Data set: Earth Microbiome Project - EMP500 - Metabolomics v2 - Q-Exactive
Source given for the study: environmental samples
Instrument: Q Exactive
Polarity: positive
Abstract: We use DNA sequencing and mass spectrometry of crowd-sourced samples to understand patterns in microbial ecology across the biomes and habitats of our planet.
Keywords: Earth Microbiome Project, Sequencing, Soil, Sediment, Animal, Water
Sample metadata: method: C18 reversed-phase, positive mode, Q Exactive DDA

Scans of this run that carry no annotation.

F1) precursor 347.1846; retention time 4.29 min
62.9358 54
67.0542 45
71.0493 65
81.0701 121
95.0489 86
95.0853 85
97.0643 78
107.0857 84
109.0651 70
111.0438 101
121.0640 83
135.0811 80
137.0590 95
155.0845 63
203.1438 60
329.1730 103
347.1829 999

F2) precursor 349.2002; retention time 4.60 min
79.0544 62
81.0700 62
83.0493 109
85.9195 33
93.0701 65
97.0651 44
99.0811 40
105.0697 62
107.0496 72
107.0855 65
113.0592 43
121.0647 53
123.0805 36
131.0862 58
133.0646 56
133.1014 65
135.0800 57
149.0964 58
151.0756 70
161.0958 46
163.1126 58
225.1097 50
261.1485 45
313.1786 81
331.1894 105
346.2540 43
349.1987 999

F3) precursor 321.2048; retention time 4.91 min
55.0548 73
57.0339 95
67.0545 102
69.0703 75
79.0543 77
81.0701 66
83.0858 66
91.0544 111
93.0701 132
105.8656 62
109.1012 91
119.0853 92
121.0643 68
121.1012 106
123.0805 100
131.0860 95
133.1018 112
137.0973 61
144.0809 240
145.1013 133
149.0964 63
151.1116 130
197.0817 63
219.1750 220
279.1490 117
303.1935 91
303.2301 72
321.2044 999

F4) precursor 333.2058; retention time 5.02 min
55.0547 59
67.0545 119
79.0544 60
81.0699 125
91.0542 72
93.0700 140
95.0856 116
97.0647 83
105.0697 108
107.0854 134
109.0647 110
109.1011 57
119.0855 98
121.0646 97
121.1009 107
123.0803 61
125.0962 127
131.0853 58
133.1010 70
135.0801 92
145.1009 77
147.0805 60
149.0963 126
159.0806 61
159.1171 62
297.1838 94
315.1941 155
333.2035 999

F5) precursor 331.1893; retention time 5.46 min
67.0547 71
79.0545 68
81.0700 160
91.0544 61
93.0698 123
95.0494 74
95.0856 77
97.0648 73
105.0703 63
107.0859 54
109.0651 71
109.1017 89
113.0598 54
119.0853 55
121.1013 53
123.0805 57
131.0856 79
135.0808 57
159.0808 73
175.1122 79
185.1325 59
188.1296 55
189.1270 84
191.0706 132
201.1282 78
313.1787 138
313.2148 69
331.1877 999

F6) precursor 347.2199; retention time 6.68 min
67.0546 80
81.0702 124
93.0701 80
95.0856 146
105.0695 78
107.0861 63
109.1012 138
121.1007 72
305.9286 66
347.2184 999

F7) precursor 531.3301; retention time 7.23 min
56.0608 43
121.1015 75
194.1243 61
263.1231 69
291.1929 470
347.2183 135
531.3279 999

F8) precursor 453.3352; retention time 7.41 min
57.0705 92
57.9052 56
70.9495 55
73.0746 62
81.0702 82
83.0856 90
95.0855 221
107.0855 94
109.1014 105
119.0856 86
121.1013 73
123.1167 77
133.1019 92
163.1108 82
184.1965 76
205.1588 106
233.1535 145
286.8575 83
344.4032 81
357.8235 72
453.3408 999

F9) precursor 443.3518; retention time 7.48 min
67.0544 62
69.0702 168
71.0858 76
81.0701 289
83.0856 174
93.0700 140
95.0857 252
105.0703 64
107.0853 122
109.1012 227
119.0854 61
121.1010 136
123.1167 101
131.0853 71
133.1010 124
135.1169 121
137.1328 107
145.1011 62
147.1171 147
149.1331 95
157.1018 90
159.1169 81
161.1325 108
171.1166 64
173.1321 67
175.1116 125
175.1480 61
443.3555 999

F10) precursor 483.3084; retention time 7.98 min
112.8646 30
154.1292 28
186.0689 30
357.2393 324
483.3034 999

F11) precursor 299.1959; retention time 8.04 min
57.0703 238
69.0703 94
71.0859 203
81.0701 99
83.0857 122
85.1012 90
95.0855 217
109.1012 134
140.1503 62
149.1318 69
299.1960 999

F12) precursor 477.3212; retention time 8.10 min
69.0702 90
78.0327 44
95.0856 124
121.1015 60
149.1327 67
167.0681 146
184.8922 54
418.3264 60
477.3192 999

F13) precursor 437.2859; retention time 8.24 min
57.0706 65
69.0701 127
71.0859 80
81.0702 149
83.0856 92
95.0856 136
109.1014 52
121.8601 51
125.0207 83
133.1029 61
149.1323 58
313.2747 113
437.2859 999

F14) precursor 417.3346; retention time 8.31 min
69.0415 70
69.0698 66
95.0852 128
272.3389 81
393.7554 88
417.3353 999

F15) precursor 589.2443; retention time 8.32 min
68.9480 21
111.1258 20
135.1171 24
198.1576 20
249.2172 23
298.0168 25
301.7889 21
455.6953 25
457.2400 76
483.2235 41
484.2283 34
485.2344 155
486.2410 49
513.2303 152
529.2219 70
545.2565 91
589.2444 999

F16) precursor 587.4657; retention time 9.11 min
52.0345 55
161.9021 80
293.1599 103
587.4657 999

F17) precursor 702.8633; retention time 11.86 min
90.9768 473
158.9642 489
226.9517 999
294.9399 60
362.9259 133
430.9084 32

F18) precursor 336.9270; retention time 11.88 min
64.9779 999
200.9523 158

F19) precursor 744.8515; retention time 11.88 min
64.9778 577
90.9770 73
100.0032 51
135.0682 44
158.9640 79
200.9523 999
226.9516 76
336.9282 139

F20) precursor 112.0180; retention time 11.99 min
70.9422 999
88.0044 49
88.9525 720
89.0021 855
98.0074 397
106.9631 219

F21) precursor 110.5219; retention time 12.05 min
72.9374 40
77.9990 188
87.0042 999
88.0042 161
90.9477 46
96.0094 60
97.0096 62

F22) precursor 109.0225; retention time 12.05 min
67.9353 770
72.9375 63
77.0013 139
85.9456 49
86.0065 999
90.9478 57
95.0118 82
103.9561 33

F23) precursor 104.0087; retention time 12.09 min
60.9869 44
62.9295 540
78.9973 132
97.0077 999
99.0033 95

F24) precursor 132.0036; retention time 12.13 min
62.9295 139
72.9375 999
88.0044 278
89.0021 99
90.9033 105
90.9478 817
97.0096 140
98.0073 67
99.0033 145
108.9584 252
113.9638 732
115.9640 47
121.9662 121
122.0193 260
